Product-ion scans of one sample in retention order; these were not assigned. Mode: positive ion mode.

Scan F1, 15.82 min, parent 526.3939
[
509.424 = 100%
508.500 = 14%
385.313 = 72%
227.180 = 14%
]

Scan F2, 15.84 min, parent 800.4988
[
791.719 = 3%
783.625 = 45%
783.007 = 13%
701.152 = 9%
531.398 = 6%
487.465 = 9%
469.452 = 2%
451.345 = 2%
227.802 = 9%
227.185 = 100%
]

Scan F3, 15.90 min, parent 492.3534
[
474.283 = 16%
418.221 = 100%
417.218 = 15%
405.246 = 22%
375.250 = 51%
364.277 = 19%
363.272 = 21%
362.159 = 43%
303.180 = 61%
138.049 = 27%
]

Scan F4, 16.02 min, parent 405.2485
[
405.248 = 3%
375.251 = 60%
321.191 = 10%
303.181 = 100%
291.193 = 20%
219.123 = 3%
135.066 = 3%
]

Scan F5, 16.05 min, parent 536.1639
[
415.035 = 43%
359.027 = 15%
344.975 = 20%
341.017 = 7%
299.061 = 100%
281.050 = 54%
223.063 = 10%
221.083 = 10%
167.055 = 15%
149.044 = 48%
]

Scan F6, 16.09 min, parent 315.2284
[
315.229 = 100%
298.270 = 20%
297.250 = 61%
287.261 = 10%
283.169 = 10%
273.217 = 8%
259.228 = 13%
254.303 = 19%
245.275 = 10%
195.127 = 12%
]

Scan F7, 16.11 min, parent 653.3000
[
636.558 = 2%
635.400 = 30%
598.407 = 4%
597.357 = 100%
581.339 = 7%
579.381 = 10%
541.282 = 16%
]

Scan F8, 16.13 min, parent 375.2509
[
358.252 = 6%
357.263 = 18%
333.319 = 5%
331.267 = 7%
318.202 = 22%
317.261 = 16%
292.127 = 8%
291.205 = 100%
274.194 = 77%
259.138 = 29%
]

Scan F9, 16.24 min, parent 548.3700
[
531.438 = 100%
530.476 = 57%
505.285 = 80%
419.260 = 86%
418.268 = 90%
417.224 = 27%
279.192 = 13%
278.233 = 17%
236.084 = 15%
235.111 = 20%
]

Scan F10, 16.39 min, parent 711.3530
[
703.731 = 25%
702.926 = 100%
694.525 = 36%
693.495 = 90%
679.638 = 24%
653.520 = 26%
651.315 = 35%
635.676 = 17%
626.011 = 25%
255.166 = 43%
]

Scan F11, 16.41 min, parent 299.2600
[
282.315 = 60%
281.258 = 100%
264.303 = 8%
263.324 = 22%
257.320 = 12%
253.272 = 17%
243.300 = 9%
199.094 = 8%
149.124 = 8%
135.155 = 14%
]

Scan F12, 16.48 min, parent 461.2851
[
444.435 = 29%
443.403 = 100%
442.686 = 18%
405.289 = 32%
403.395 = 20%
401.194 = 19%
387.397 = 12%
349.432 = 16%
339.336 = 23%
321.342 = 16%
]

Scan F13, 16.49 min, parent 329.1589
[
269.189 = 6%
268.262 = 100%
227.142 = 2%
187.111 = 29%
98.984 = 4%
]

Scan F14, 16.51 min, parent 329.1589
[
311.281 = 6%
273.097 = 6%
269.219 = 19%
268.312 = 100%
253.041 = 3%
187.166 = 19%
]

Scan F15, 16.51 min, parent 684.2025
[
359.027 = 100%
355.069 = 30%
341.017 = 46%
299.061 = 21%
285.008 = 36%
239.094 = 23%
225.042 = 37%
221.083 = 34%
167.055 = 13%
149.044 = 44%
]

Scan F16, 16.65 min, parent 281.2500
[
264.150 = 4%
263.221 = 100%
249.308 = 3%
245.221 = 21%
235.177 = 14%
225.072 = 6%
223.135 = 7%
221.188 = 4%
207.062 = 6%
151.084 = 3%
]

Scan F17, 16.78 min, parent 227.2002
[
209.993 = 9%
209.149 = 100%
191.156 = 40%
181.168 = 23%
171.054 = 8%
169.148 = 42%
167.185 = 15%
165.134 = 6%
125.142 = 6%
111.136 = 7%
]

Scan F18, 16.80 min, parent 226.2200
[
209.221 = 24%
208.116 = 74%
184.151 = 9%
167.116 = 100%
166.115 = 42%
152.162 = 13%
150.038 = 24%
141.112 = 29%
123.075 = 9%
122.161 = 9%
]

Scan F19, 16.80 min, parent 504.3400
[
279.222 = 7%
277.215 = 7%
233.190 = 6%
166.094 = 6%
165.090 = 12%
122.068 = 10%
121.064 = 18%
105.043 = 17%
104.042 = 25%
103.039 = 100%
]

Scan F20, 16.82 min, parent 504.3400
[
487.378 = 100%
486.426 = 23%
375.179 = 65%
374.218 = 59%
373.223 = 21%
363.319 = 12%
236.187 = 4%
235.187 = 4%
210.151 = 3%
209.110 = 4%
]

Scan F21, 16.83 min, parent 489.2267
[
377.253 = 29%
335.255 = 4%
223.129 = 2%
140.107 = 4%
119.049 = 12%
105.070 = 100%
]

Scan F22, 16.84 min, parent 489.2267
[
472.441 = 11%
471.493 = 18%
383.191 = 49%
377.303 = 100%
369.213 = 38%
293.103 = 39%
265.192 = 12%
233.103 = 11%
229.147 = 14%
105.046 = 15%
]

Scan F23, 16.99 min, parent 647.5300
[
630.578 = 4%
629.564 = 15%
600.620 = 33%
548.038 = 6%
547.209 = 15%
535.523 = 100%
534.713 = 6%
526.601 = 10%
508.501 = 66%
460.534 = 4%
]

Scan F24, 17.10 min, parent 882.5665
[
882.564 = 24%
864.574 = 29%
782.693 = 72%
750.728 = 23%
668.626 = 64%
581.583 = 100%
499.300 = 57%
467.382 = 75%
385.396 = 26%
298.223 = 51%
]

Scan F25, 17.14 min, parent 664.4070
[
647.540 = 11%
646.497 = 5%
616.457 = 3%
615.394 = 100%
614.192 = 5%
552.566 = 4%
551.511 = 6%
271.036 = 28%
229.101 = 4%
156.950 = 31%
]

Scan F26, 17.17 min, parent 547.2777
[
461.382 = 100%
435.319 = 16%
349.257 = 45%
292.234 = 22%
291.230 = 18%
247.205 = 12%
165.090 = 27%
133.085 = 48%
121.064 = 23%
103.039 = 63%
]

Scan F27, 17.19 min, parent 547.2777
[
531.130 = 3%
530.433 = 100%
529.472 = 76%
528.512 = 3%
461.426 = 29%
435.351 = 11%
418.286 = 3%
417.243 = 8%
403.342 = 3%
349.250 = 7%
]

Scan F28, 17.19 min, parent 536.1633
[
415.035 = 43%
359.028 = 17%
344.975 = 20%
341.017 = 7%
299.061 = 100%
281.050 = 56%
223.063 = 10%
221.084 = 10%
167.055 = 16%
149.044 = 47%
]

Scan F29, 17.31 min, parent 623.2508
[
623.250 = 42%
581.240 = 9%
567.188 = 100%
525.178 = 15%
449.147 = 14%
393.085 = 30%
369.181 = 11%
313.119 = 9%
255.077 = 13%
175.111 = 14%
]

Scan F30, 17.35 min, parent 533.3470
[
524.894 = 23%
522.141 = 21%
516.460 = 79%
515.402 = 100%
501.346 = 13%
497.237 = 15%
487.514 = 12%
475.337 = 25%
473.318 = 19%
441.301 = 12%
]

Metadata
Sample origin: Homo sapiens
Acquired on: LTQ Orbitrap Velos
Sample: time: 36 h; material: primary lung fibroblasts; treatment: icMERS-CoV infection; method: lipidomics LC-MS/MS, HSST3 column, positive mode
Study: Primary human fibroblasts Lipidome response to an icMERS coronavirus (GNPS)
